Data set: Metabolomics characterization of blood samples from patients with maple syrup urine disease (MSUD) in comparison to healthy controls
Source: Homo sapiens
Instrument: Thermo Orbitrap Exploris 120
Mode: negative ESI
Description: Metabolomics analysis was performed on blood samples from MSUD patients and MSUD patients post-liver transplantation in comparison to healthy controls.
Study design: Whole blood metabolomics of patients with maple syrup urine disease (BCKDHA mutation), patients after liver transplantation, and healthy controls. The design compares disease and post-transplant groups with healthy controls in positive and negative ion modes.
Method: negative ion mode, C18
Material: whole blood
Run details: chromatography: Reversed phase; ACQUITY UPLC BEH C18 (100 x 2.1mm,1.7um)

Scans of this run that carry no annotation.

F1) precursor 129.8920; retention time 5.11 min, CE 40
peakList = [(61.9871,0.09),(86.9929,0.09),(102.9871,0.40),(129.8920,1.00)]

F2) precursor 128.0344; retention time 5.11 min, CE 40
peakList = [(61.9870,0.13),(71.0647,0.13),(128.0347,1.00)]

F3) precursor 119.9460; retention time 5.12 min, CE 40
peakList = [(61.9873,1.00),(73.9708,0.06),(76.9639,0.13),(80.0691,0.05),(92.9588,0.57)]

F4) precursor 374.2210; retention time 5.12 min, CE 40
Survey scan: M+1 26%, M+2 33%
peakList = [(52.3730,0.73),(92.4030,0.79),(128.8918,1.00),(303.1194,0.91)]

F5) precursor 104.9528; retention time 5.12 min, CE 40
peakList = [(60.9689,0.49),(76.9641,0.44),(92.9590,1.00)]

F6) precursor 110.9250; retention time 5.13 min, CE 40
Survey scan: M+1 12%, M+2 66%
peakList = [(55.6615,0.08),(56.6037,0.07),(110.9248,1.00)]

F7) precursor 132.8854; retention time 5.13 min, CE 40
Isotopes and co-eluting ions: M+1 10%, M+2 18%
peakList = [(70.9231,0.03),(92.0239,0.03),(107.0347,0.03),(115.9198,0.04),(118.0370,0.02),(132.8853,1.00)]

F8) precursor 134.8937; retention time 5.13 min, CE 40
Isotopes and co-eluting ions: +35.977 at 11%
peakList = [(78.9185,0.02),(92.0247,0.06),(99.9247,0.04),(134.8938,1.00)]

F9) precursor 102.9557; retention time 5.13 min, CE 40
peakList = [(89.9622,0.41),(92.9593,1.00),(100.1150,0.49)]

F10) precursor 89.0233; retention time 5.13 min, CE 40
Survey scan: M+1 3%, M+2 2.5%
peakList = [(71.0129,0.02),(81.0413,0.01),(87.0077,0.03),(89.0233,1.00)]

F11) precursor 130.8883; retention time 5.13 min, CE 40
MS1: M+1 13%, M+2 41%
peakList = [(102.9878,0.03),(130.8883,1.00)]

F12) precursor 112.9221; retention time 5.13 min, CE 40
peakList = [(80.0951,0.07),(86.9925,0.07),(97.9302,0.10),(102.9876,0.17),(112.9218,1.00)]

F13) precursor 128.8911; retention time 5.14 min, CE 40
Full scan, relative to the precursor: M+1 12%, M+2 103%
peakList = [(61.9868,0.01),(102.9873,0.03),(128.8912,1.00)]

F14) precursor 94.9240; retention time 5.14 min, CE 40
peakList = [(78.9580,0.89),(79.9563,0.17),(94.9239,1.00)]

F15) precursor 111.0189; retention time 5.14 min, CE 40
peakList = [(100.3554,0.12),(111.0192,1.00)]

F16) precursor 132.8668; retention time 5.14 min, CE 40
peakList = [(92.0240,0.12),(99.9244,0.10),(115.9192,0.11),(132.8663,1.00)]

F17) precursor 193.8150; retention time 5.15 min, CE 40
peakList = [(61.9872,0.05),(158.8458,0.10),(160.8413,1.00),(164.9634,0.02),(193.8157,0.04)]

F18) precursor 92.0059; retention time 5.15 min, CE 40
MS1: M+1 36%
peakList = [(55.6365,1.00)]

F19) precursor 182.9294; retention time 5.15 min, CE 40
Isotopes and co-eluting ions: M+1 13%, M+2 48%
peakList = [(61.9873,1.00),(182.9294,0.52)]

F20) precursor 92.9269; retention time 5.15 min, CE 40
peakList = [(57.8583,0.04),(92.9269,1.00)]

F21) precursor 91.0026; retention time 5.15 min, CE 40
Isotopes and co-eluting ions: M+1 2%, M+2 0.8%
peakList = [(58.3110,0.85),(61.2832,1.00)]

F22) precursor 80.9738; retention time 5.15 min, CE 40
peakList = [(80.9158,1.00)]

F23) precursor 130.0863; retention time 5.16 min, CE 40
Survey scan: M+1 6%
peakList = [(61.9871,0.09),(102.9877,0.30),(119.0430,0.06),(130.0864,1.00)]

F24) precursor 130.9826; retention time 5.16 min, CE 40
peakList = [(86.9931,0.23),(93.0595,0.23),(102.9877,1.00),(115.9191,0.37)]

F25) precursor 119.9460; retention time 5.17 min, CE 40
peakList = [(61.9872,1.00),(75.6670,0.05),(76.9639,0.10),(79.7397,0.05),(92.9587,0.62)]

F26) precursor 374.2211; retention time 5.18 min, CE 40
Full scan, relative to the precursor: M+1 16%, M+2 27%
peakList = [(110.7815,0.84),(218.7187,0.75),(357.1423,1.00)]

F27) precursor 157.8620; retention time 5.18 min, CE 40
peakList = [(61.9872,0.88),(70.9978,0.11),(86.9927,0.19),(102.9876,0.31),(114.9876,0.20),(115.9194,0.03),(125.8722,0.06),(130.9826,1.00),(131.9838,0.07),(157.8634,0.09)]

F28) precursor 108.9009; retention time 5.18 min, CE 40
peakList = [(50.1184,0.53),(56.8072,0.54),(61.2982,0.47),(108.9007,1.00)]

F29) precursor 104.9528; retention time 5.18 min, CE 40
peakList = [(71.0736,0.33),(76.9633,0.83),(80.1359,0.39),(92.9584,1.00)]

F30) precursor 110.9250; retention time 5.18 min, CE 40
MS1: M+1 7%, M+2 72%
peakList = [(52.1200,0.06),(77.3307,0.06),(110.9249,1.00)]

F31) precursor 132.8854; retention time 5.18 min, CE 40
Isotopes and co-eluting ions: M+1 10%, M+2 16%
peakList = [(92.0254,0.03),(99.9245,0.04),(104.9874,0.02),(105.8960,0.02),(107.0352,0.02),(115.9195,0.02),(132.8856,1.00)]

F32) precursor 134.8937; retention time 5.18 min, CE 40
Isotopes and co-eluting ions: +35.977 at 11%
peakList = [(92.0246,0.04),(99.9250,0.05),(134.8940,1.00)]

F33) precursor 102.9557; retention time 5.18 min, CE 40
peakList = [(76.9641,0.53),(79.6814,0.40),(80.1306,0.39),(92.9586,1.00)]

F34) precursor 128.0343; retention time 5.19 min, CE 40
peakList = [(61.9874,0.18),(88.0404,0.13),(128.0340,1.00)]

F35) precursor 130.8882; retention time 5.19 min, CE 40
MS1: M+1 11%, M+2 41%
peakList = [(89.9076,0.01),(102.9876,0.03),(104.9866,0.01),(120.0413,0.01),(123.8517,0.01),(130.8883,1.00)]

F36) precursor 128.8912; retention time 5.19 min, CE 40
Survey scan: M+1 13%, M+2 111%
peakList = [(61.9871,0.01),(102.9878,0.03),(128.8911,1.00)]

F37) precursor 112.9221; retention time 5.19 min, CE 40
peakList = [(102.9872,0.20),(112.9223,1.00)]

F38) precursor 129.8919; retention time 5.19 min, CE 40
peakList = [(59.0131,0.06),(102.9878,0.37),(129.8915,1.00)]

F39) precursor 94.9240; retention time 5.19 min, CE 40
peakList = [(78.9580,1.00),(79.9559,0.15),(94.9238,0.99)]

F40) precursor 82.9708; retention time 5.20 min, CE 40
peakList = [(58.8561,1.00)]

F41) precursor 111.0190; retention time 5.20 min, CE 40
peakList = [(110.9251,1.00),(111.0187,0.34)]

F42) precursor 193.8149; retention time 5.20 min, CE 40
peakList = [(61.9873,0.06),(158.8459,0.10),(160.8413,1.00),(164.9629,0.02),(193.8154,0.04)]

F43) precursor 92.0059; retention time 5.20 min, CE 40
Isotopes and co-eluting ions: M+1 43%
peakList = [(50.8464,1.00),(87.3543,0.87)]

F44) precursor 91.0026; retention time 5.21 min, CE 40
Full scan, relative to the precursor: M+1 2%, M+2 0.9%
peakList = [(57.3015,1.00)]

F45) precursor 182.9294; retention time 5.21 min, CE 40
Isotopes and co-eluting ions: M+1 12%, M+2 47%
peakList = [(61.9873,1.00),(146.9699,0.01),(182.9294,0.53)]

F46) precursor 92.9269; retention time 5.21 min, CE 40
peakList = [(60.8798,0.04),(74.2281,0.04),(92.9269,1.00)]

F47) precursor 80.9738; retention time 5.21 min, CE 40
peakList = [(51.0725,1.00),(66.6563,0.89),(77.7411,0.87)]

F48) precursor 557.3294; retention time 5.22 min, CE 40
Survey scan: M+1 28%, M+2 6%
peakList = [(129.1031,0.06),(130.0640,0.08),(130.0867,0.31),(186.1255,0.06),(199.1832,0.07),(225.1365,0.17),(243.1482,0.14),(256.2028,0.05),(527.3177,0.15),(557.3281,1.00)]

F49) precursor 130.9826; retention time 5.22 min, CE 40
peakList = [(102.9874,1.00),(115.9193,0.34)]

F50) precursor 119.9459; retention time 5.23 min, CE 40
peakList = [(61.9871,1.00),(76.9637,0.09),(92.9587,0.62),(109.9396,0.05)]

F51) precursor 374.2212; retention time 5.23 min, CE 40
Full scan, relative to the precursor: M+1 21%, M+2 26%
peakList = [(155.9096,0.55),(218.4408,0.53),(312.5926,0.61),(374.2188,1.00)]

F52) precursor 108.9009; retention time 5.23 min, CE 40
peakList = [(72.0003,0.74),(108.9003,1.00)]

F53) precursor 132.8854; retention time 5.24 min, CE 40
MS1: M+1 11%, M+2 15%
peakList = [(51.9869,0.02),(92.0243,0.02),(99.9245,0.03),(115.9198,0.02),(132.8855,1.00)]

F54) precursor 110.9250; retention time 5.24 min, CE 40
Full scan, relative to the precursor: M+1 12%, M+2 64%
peakList = [(54.9025,0.06),(95.9972,0.07),(110.9249,1.00)]

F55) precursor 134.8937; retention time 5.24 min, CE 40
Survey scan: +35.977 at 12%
peakList = [(92.0235,0.03),(99.9242,0.04),(134.8929,1.00)]

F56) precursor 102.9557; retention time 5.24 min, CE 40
peakList = [(74.9920,0.61),(76.9639,0.57),(80.0611,0.60),(92.9590,1.00)]

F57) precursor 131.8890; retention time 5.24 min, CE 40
peakList = [(115.9200,0.14),(131.8891,1.00)]

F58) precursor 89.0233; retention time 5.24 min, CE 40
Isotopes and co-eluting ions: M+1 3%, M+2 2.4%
peakList = [(71.0128,0.04),(87.0076,0.03),(89.0233,1.00)]

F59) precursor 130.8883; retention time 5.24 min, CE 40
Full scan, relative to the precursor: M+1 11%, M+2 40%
peakList = [(52.8978,0.01),(80.0738,0.01),(102.9876,0.03),(115.9204,0.01),(130.8883,1.00)]

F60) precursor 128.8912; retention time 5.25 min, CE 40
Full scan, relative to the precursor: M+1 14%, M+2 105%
peakList = [(102.9877,0.02),(128.8912,1.00)]
